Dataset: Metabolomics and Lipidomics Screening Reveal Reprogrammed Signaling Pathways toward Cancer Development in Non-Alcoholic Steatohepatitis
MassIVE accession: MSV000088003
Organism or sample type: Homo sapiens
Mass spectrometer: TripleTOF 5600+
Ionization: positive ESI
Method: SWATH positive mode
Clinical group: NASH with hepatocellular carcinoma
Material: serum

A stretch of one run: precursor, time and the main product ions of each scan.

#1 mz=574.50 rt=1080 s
strong (>30%): 501.2354 560.3093 561.3173 562.3125
medium (5-30%): 104.1070 502.2410 503.2353 522.3530 563.3163
weak (<5%): 184.0730 227.1988 520.3219 523.3537 556.2225 567.1655 570.3526

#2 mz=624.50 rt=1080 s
strong (>30%): 355.0676 544.3340 560.3078 561.3115 610.1836 611.1813 616.1740 621.3578
medium (5-30%): 221.0846 227.1992 281.0506 356.0684 357.0685 485.2602 501.2349 520.3180 522.3514 545.3346 562.3065 610.3359 611.3009 612.1751 613.1824 615.4459 617.1890 618.2678 620.2621 622.3675

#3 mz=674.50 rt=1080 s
strong (>30%): 560.3149 561.3218 616.1806 665.3939 671.4520
medium (5-30%): 184.0757 227.2042 341.0223 355.0777 429.0931 430.0888 501.2440 520.3180 522.3525 544.3383 562.3154 617.1684 651.3350 654.1413 656.4854 657.3573 659.5048 663.4472 666.3892 667.3845 668.2923 669.3283 671.3134

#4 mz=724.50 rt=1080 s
strong (>30%): 560.3127 704.5157 709.4163 710.4307
medium (5-30%): 184.0744 501.2369 502.2491 518.2999 520.3180 521.3160 557.2312 561.3174 562.3019 688.4936 701.5668 702.5698 703.5515 704.4372 705.4605 706.5578 707.4788 708.1586 711.4064 713.4725 715.4996 716.5079 718.4362 720.1813

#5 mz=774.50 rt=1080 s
strong (>30%): 560.3146 561.3139 753.4385 769.4794
medium (5-30%): 475.1472 501.2343 520.3070 544.3398 562.3095 751.4222 754.4609 756.5179 758.2139 759.2280 759.4974 760.1942 760.5037 761.2074 762.2113 762.5485 766.4990 767.5516 768.1425 768.4998 769.3793 770.1190 770.4844 774.5115

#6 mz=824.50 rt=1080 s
strong (>30%): 520.3133 544.3328 560.3095 804.5623
medium (5-30%): 371.1073 501.2325 504.3426 518.3112 519.1779 519.2889 521.3287 545.3306 561.3127 562.3207 800.5294 801.4055 803.5591 805.5789 806.3928 812.4275 813.4857 814.5106 815.4660 816.5909 819.4933 820.5680 821.4467 821.5714

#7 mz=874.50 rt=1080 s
strong (>30%): 544.3318 560.3084 561.3120
medium (5-30%): 501.2428 518.2953 520.3192 521.3234 522.3478 523.3503 545.3380 562.3083 853.4755 854.5372 855.4783 857.5289 860.5111 861.4789 866.4652 868.5221 871.5253
weak (<5%): 504.3414 556.2212 563.3169 616.1800 852.4788 856.4669 864.6073 865.4826

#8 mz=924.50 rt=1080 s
strong (>30%): 560.3112
medium (5-30%): 480.3193 501.2382 504.3434 518.2986 520.3137 521.3298 522.3528 534.2906 544.3366 545.3451 556.2101 561.3134 562.3068 903.9961 904.5564 905.3908 906.2484 907.2527 908.2582 908.4832 908.6213 909.4673 910.2777 911.3372 916.0146 917.5826 921.9932

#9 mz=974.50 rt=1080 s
strong (>30%): 522.3550 544.3400 560.3148 561.3155
medium (5-30%): 501.2355 504.3462 518.3018 520.3188 521.3327 523.3653 545.3508 562.3151 952.5123 954.4997 960.6008 961.6879 962.0377 971.5512
weak (<5%): 482.3663 519.1862 534.3020 616.1782 956.5383 957.4393 963.7069 964.3079 965.5494 967.5895

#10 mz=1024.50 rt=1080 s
strong (>30%): 522.3624 544.3419 560.3141 561.3159 1003.7065 1004.7164
medium (5-30%): 482.3662 501.2459 504.3532 520.3185 521.3199 523.3602 545.3403 562.3210 1001.7000 1002.5679 1002.6901 1003.5605 1004.3389 1004.5970 1005.7312 1016.6598 1017.6911 1018.7078 1019.6598
weak (<5%): 534.3026 556.2167 1006.7486

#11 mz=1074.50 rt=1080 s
strong (>30%): 560.3101 1065.6826 1066.6831
medium (5-30%): 501.2302 518.3068 519.1816 520.3123 522.3583 523.3507 544.3359 545.3391 561.3113 562.3097 563.3249 1052.5499 1055.6342 1056.6316 1060.2922 1062.6296 1063.6031 1064.7161 1067.6823 1068.6989 1071.6295 1072.5776
weak (<5%): 1057.6846 1061.5992 1063.8616

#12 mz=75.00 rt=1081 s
strong (>30%): 59.0488
medium (5-30%): 53.0024 60.0487 60.0806 61.0286 67.0477 69.0439 70.0655
weak (<5%): 51.0236 53.0389 54.0013 55.0542 56.0486 57.0372 58.0615 65.0379 72.0427 72.0814

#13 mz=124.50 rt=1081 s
strong (>30%): 58.0643 59.0480 73.0644 118.0844
medium (5-30%): 55.0527 58.0299 59.0712 65.0369 67.0513 69.0698 72.0794 77.0384 79.0527 80.0498 89.0612 91.0515 93.0356 93.0568 107.0730 108.0777 109.0100 114.0895 115.0578 119.0855 120.0758 121.0255 121.0654 122.0962

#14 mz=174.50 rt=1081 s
strong (>30%): 118.0717 135.0456 135.1054 149.0233 158.1533 172.1017
medium (5-30%): 55.0537 65.0374 73.0637 81.0689 91.0552 105.0691 107.0531 115.0540 117.0580 121.0303 130.0744 132.0802 133.0653 150.0269 158.0943 159.0806 161.1007 162.1111 163.0364 163.1264 167.0961 169.0885

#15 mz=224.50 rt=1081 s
strong (>30%): 149.0245 205.1590
medium (5-30%): 55.0553 57.0715 77.0393 91.0554 93.0701 97.0664 105.0691 119.0873 121.0302 133.0979 135.1192 145.1028 151.0513 155.0760 159.0670 165.0596 173.0847 177.0542 177.1253 185.1184 206.1594 207.1565 217.1085 219.1782 220.1839 222.1079

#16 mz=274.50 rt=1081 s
strong (>30%): 149.0241
medium (5-30%): 150.0275 205.0863 256.2976 270.3144
weak (<5%): 57.0701 81.0701 95.0848 121.0296 221.1181 251.1958 253.2169 258.2158 270.2772 271.1934 271.3186

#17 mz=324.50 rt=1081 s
strong (>30%): 147.0800 304.2987
medium (5-30%): 69.0701 91.0523 98.9836 106.0865 119.0834 148.0849 151.1049 159.1173 199.1674 212.2351 255.2326 277.2183 279.2393 291.2496 303.2315 304.2340 305.3032 307.2459 309.1758 312.3295 314.3409 315.1703 316.2480 316.2852 317.1123 320.2992

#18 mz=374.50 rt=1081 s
strong (>30%): 149.0232 266.9997 355.0699 363.3054 371.1044
medium (5-30%): 73.0472 129.0540 133.0897 147.0799 151.1075 167.0344 195.1246 214.2106 267.9926 279.2384 303.2318 335.2800 341.2147 353.1992 353.2661 354.2432 355.2860 359.0726 361.2291 364.2998 365.2845 367.2362 371.3084

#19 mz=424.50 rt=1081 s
strong (>30%): 266.2859 395.2957 396.3045 413.3074
medium (5-30%): 85.0291 97.0644 133.0950 149.0243 159.1166 177.1271 267.2859 269.1918 279.2296 284.2974 297.2228 317.2513 319.2891 322.3098 367.3004 368.3094 377.2903 397.2950 401.3374 411.3045 414.3160 416.2113 420.2867 421.3030

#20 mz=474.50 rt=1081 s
strong (>30%): 104.1058 184.0745 339.2919 363.3131
medium (5-30%): 60.0800 86.0956 105.1093 125.0002 147.0670 166.0631 181.0260 185.0771 195.1233 240.0986 340.2966 341.0178 364.3152 380.3368 401.2675 402.2709 429.0885 445.1186 446.1211 460.2917 461.3205 462.2977 463.3072 469.2682

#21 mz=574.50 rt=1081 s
strong (>30%): 501.2358 560.3090 561.3156 562.3140
medium (5-30%): 104.1056 502.2392 503.2366 522.3537 563.3165
weak (<5%): 86.0953 184.0720 227.2016 520.3175 523.3609 564.3234 567.1578 572.3737

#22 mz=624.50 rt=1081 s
strong (>30%): 560.3149 561.3164 610.1858 611.1818 616.1780
medium (5-30%): 221.0852 227.2013 355.0739 356.0714 357.0744 485.2685 501.2456 520.3189 522.3542 544.3408 545.3500 562.3162 600.4344 605.3475 608.3957 612.1895 613.1889 614.1876 617.1909 618.2703 620.2797 621.3553 622.3749

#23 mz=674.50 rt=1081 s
strong (>30%): 429.0909 520.3187 522.3585 560.3157 561.3278 665.3839
medium (5-30%): 184.0752 227.2033 341.0204 355.0728 430.0979 501.2486 518.3096 544.3351 545.3454 562.3165 616.1768 617.1913 653.4000 657.3406 661.4963 663.4379 666.3958 667.3829 668.2070 668.3968 671.4614 672.4567

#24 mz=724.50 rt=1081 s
strong (>30%): 560.3133 561.3196 709.4196
medium (5-30%): 177.1141 184.0751 227.2005 501.2475 520.3223 521.3233 544.3489 562.3128 701.3916 701.5638 702.2413 703.5520 704.5176 705.5219 706.2933 708.1852 710.1767 710.4199 711.4218 712.1713 713.5208 715.4964 716.5252 717.3539 720.2182

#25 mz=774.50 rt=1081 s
strong (>30%): 560.3126 753.4387
medium (5-30%): 184.0750 501.2396 502.2350 520.3134 522.3311 544.3353 545.3656 561.3138 562.3132 563.3239 750.5687 751.4617 754.4443 755.4444 756.4525 757.4296 758.2296 759.2064 759.3784 759.5154 760.2202 762.4927 768.1330 769.4489 769.5051 770.5055

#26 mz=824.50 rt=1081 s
strong (>30%): 544.3366 560.3078 561.3126 804.5648
medium (5-30%): 485.2556 501.2339 502.3212 504.3394 518.2971 520.3139 521.3154 522.3530 523.3529 545.3395 562.3165 803.4221 805.5706 806.5699 809.3759 809.5121 810.1115 812.5170 813.4984 814.5110 820.5615 821.5043 821.5618 822.5611

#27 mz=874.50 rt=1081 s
strong (>30%): 560.3123 561.3165
medium (5-30%): 501.2405 520.3210 522.3284 544.3387 545.3380 562.3119 854.5027 855.4850 860.4959 860.6707 861.5352 864.5908 869.5214
weak (<5%): 104.1034 485.2610 502.2395 504.3505 505.3463 519.1883 519.3217 563.3246 852.4611 857.5489 866.5432 868.4545 869.4084

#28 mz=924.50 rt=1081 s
strong (>30%): 560.3107 561.3155
medium (5-30%): 480.3177 501.2337 504.3443 518.3040 519.1844 520.3189 521.3154 522.3508 544.3378 545.3433 562.3135 901.0054 904.5782 905.5115 906.2664 906.4935 908.2620 908.4846 909.5187 910.2346 914.0109 916.0041 918.0173 920.6277 921.5007 922.5675

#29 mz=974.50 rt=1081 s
strong (>30%): 522.3538 544.3371 560.3085 561.3120
medium (5-30%): 480.3361 482.3651 501.2319 504.3408 518.3028 520.3100 521.3206 545.3339 562.3070 958.5323 959.6336 961.6984 962.7054 963.7114 966.5652 972.6202
weak (<5%): 502.3281 523.3559 534.2958 952.4296 954.4279 960.6309 961.5281 964.2847

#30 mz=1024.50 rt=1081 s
strong (>30%): 522.3522 544.3364 560.3085 561.3132 1001.6869 1003.7128 1004.7042
medium (5-30%): 482.3580 501.2404 504.3399 518.3058 520.3128 523.3538 524.3616 545.3406 562.3142 625.4556 1001.9973 1002.5905 1002.6899 1003.5595 1005.7230 1016.6608 1017.6775 1018.6895 1019.6878 1022.6423
weak (<5%): 1001.5502

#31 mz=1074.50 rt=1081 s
strong (>30%): 544.3344 560.3114 561.3144 1065.6841 1066.6858 1067.6960
medium (5-30%): 501.2328 520.3166 545.3462 562.3113 1054.5858 1055.6486 1056.6390 1060.7150 1061.5803 1064.6621 1066.3890 1068.7102
weak (<5%): 522.3476 563.3189 1053.5381 1055.3037 1057.6294 1058.5201 1062.6129 1070.7137 1071.6544 1072.5538

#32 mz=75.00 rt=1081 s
strong (>30%): 59.0481
medium (5-30%): 53.0011 53.0387 60.0430 60.0791 61.0263 67.0546 69.0432 70.0652 72.0460 73.0636
weak (<5%): 55.0516 56.0486 58.0250 61.0420 65.0378 72.0799

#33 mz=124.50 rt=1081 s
strong (>30%): 58.0646 59.0486 65.0373 73.0637 118.0850
medium (5-30%): 51.0223 55.0534 57.0695 59.0699 70.0650 72.0800 77.0385 80.0489 81.0684 89.0556 91.0530 92.0503 93.0554 108.0827 109.0986 114.0891 115.0554 116.0715 119.0869 120.0841 121.0291 121.0891 122.0970

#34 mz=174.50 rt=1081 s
strong (>30%): 65.0396 73.0633 89.0582 91.0545 93.0612 105.0695 107.0486 117.0565 127.0668 133.0674 135.0440 135.0998 149.0199 149.1142 158.0958 158.1546 163.0397 171.1466 172.1136
medium (5-30%): 55.0545 57.0689 59.0484 77.0392 102.0905 115.0546 130.0683 145.0998 152.1407

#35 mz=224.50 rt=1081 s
strong (>30%): 129.0674 149.0229 159.0645 177.0567 205.1588 220.1806
medium (5-30%): 57.0703 69.0692 77.0396 91.0556 93.0700 95.0851 111.1194 141.0029 145.1021 158.0286 165.0590 169.0982 175.1484 177.1288 187.1111 189.1223 203.1454 206.1653 207.1619 209.0775 217.1075 219.1707

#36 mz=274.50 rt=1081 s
strong (>30%): 149.0225
medium (5-30%): 150.0250 205.0858 256.2979 270.3118
weak (<5%): 57.0693 105.0688 121.0280 201.0453 221.1238 251.1943 253.2159 271.3165

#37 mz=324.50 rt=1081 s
strong (>30%): 147.0809 304.3005
medium (5-30%): 91.0536 98.9834 106.0877 111.1181 112.8977 119.0858 148.0839 149.0268 187.1516 199.1694 212.2362 255.2344 279.2348 281.2460 291.2440 297.2405 303.2314 305.3033 307.2311 310.2837 312.3242 314.3498 315.1880 316.2863 317.1188 319.2393

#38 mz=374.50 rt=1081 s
strong (>30%): 149.0221 266.9982 355.0724 363.3022 371.1042
medium (5-30%): 129.0546 133.0885 147.0766 150.0229 167.0326 195.1236 214.2289 245.1738 279.2336 321.2356 335.2849 351.1987 352.2543 353.2547 354.2340 354.3507 356.0697 357.2986 364.3078 365.2920 366.2555 367.2046 372.1140

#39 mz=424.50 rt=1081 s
strong (>30%): 266.2851 367.2997 395.2987 413.3041
medium (5-30%): 85.0291 97.0672 133.0932 149.0249 159.1174 177.1279 185.1214 267.2905 269.1907 279.2301 284.2983 319.2866 322.3146 341.0237 357.2377 377.2832 396.3039 397.2998 407.2840 409.2803 414.3072 415.3101 420.2914 421.2857

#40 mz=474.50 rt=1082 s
strong (>30%): 104.1048 184.0722 339.2899 363.3098
medium (5-30%): 86.0948 105.1085 124.9988 166.0614 181.0246 185.0749 240.0989 340.2925 341.0159 364.3087 380.3380 401.2641 402.2741 419.2560 429.0868 445.1180 447.3511 461.2913 462.2958 463.3027 465.3533
weak (<5%): 342.0155 460.2905 469.2755

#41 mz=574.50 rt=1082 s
strong (>30%): 501.2365 560.3076 561.3142 562.3115
medium (5-30%): 104.1056 502.2410 503.2370 522.3537 563.3171
weak (<5%): 86.0958 184.0730 227.1992 504.2397 523.3553 564.3251 570.3497 572.3756

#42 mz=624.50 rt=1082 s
strong (>30%): 355.0719 544.3395 560.3143 561.3189 610.1860 621.3611
medium (5-30%): 221.0854 227.2020 356.0714 485.2693 501.2351 520.3170 522.3568 545.3396 562.3175 600.4335 601.4459 611.1916 611.3378 612.1877 613.1865 614.1862 615.4338 616.1801 617.1843 618.2672 620.2579 622.3712

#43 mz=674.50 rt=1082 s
strong (>30%): 560.3109 561.3164 616.1684 665.3842
medium (5-30%): 184.0734 227.2019 341.0192 429.0906 430.0888 485.2663 501.2355 518.3049 520.3138 522.3500 537.3056 544.3355 562.3111 617.1771 652.4003 653.3668 654.1351 660.2286 660.4829 663.4084 666.3895 667.3929 671.3221 672.4598

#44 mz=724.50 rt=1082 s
strong (>30%): 560.3154 561.3185 704.5107 709.4111 710.4164
medium (5-30%): 184.0737 227.2029 501.2345 520.3221 544.3586 562.3116 701.5656 702.3788 702.5569 703.5648 705.4137 705.5167 706.3763 708.1885 709.1871 710.1804 711.4311 712.4296 715.4854 717.4295 718.5247 719.1630 719.4363

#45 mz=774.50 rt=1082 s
strong (>30%): 560.3093 561.3109 753.4426
medium (5-30%): 485.2683 501.2414 504.3423 518.3072 520.3156 521.3172 522.3498 544.3426 562.3145 751.4271 751.5297 752.1572 754.4463 755.4352 757.4084 758.2243 759.2095 759.4990 760.1726 761.2228 762.3782 766.1191 769.4627 770.4933 771.4651

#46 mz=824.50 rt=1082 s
strong (>30%): 544.3362 560.3091 561.3107
medium (5-30%): 501.2327 502.2354 502.3170 504.3448 518.2988 519.1768 520.3097 522.3524 545.3413 556.2215 562.3046 802.3804 804.3297 804.5633 805.5553 808.4307 812.5056 813.4979 814.5074 815.4796 819.4761 820.5552 821.4498 821.5709 824.5061

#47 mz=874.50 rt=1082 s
strong (>30%): 544.3403 560.3146 561.3135
medium (5-30%): 501.2428 520.3217 522.3603 545.3464 562.3210 858.5839
weak (<5%): 485.2688 504.3496 518.2992 519.1777 521.3358 523.3651 563.3310 601.5246 855.5174 857.5574 858.4301 859.5359 860.4970 861.4508 862.0415 864.6033 866.5496 867.4471 872.5622

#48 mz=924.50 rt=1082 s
strong (>30%): 544.3389 560.3144 561.3181
medium (5-30%): 480.3238 501.2351 502.3365 504.3445 518.3021 520.3173 522.3585 545.3461 562.3140 908.4880 908.6200 909.5096 910.5077 913.5858 914.0103 916.0026 917.9979 921.9955
weak (<5%): 482.3560 521.3233 556.2311 902.0381 904.0193 905.5214 920.5571

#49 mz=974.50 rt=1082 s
strong (>30%): 522.3525 544.3372 560.3094 561.3128
medium (5-30%): 480.3387 482.3564 501.2318 504.3392 518.3002 520.3138 521.3140 523.3614 545.3325 562.3094 959.5485 960.4833 961.6907 963.7125 964.3103 970.3881 972.6220
weak (<5%): 534.2883 546.3440 960.6137 963.5694 965.3092 965.6310 969.4494

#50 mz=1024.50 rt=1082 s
strong (>30%): 522.3530 544.3347 560.3094 561.3130 1001.6816 1002.6885 1003.7086 1004.7137
medium (5-30%): 480.3409 482.3636 504.3403 518.2939 520.3174 521.3247 523.3572 524.3626 545.3312 562.3132 563.3164 1002.5640 1003.5677 1004.5652 1005.7209 1006.7227 1016.6534 1017.6954 1018.6852 1019.5895

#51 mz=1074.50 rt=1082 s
strong (>30%): 560.3096 561.3104 1065.6862 1066.6893
medium (5-30%): 520.3139 522.3518 544.3364 545.3394 562.3090 563.3106 1052.5881 1055.6464 1060.6814 1065.3302 1067.4827 1067.6921 1068.7136
weak (<5%): 501.2395 518.3002 523.3555 1052.6981 1060.5510 1061.6222 1064.6266 1066.1831 1068.4669 1072.5684 1072.6942
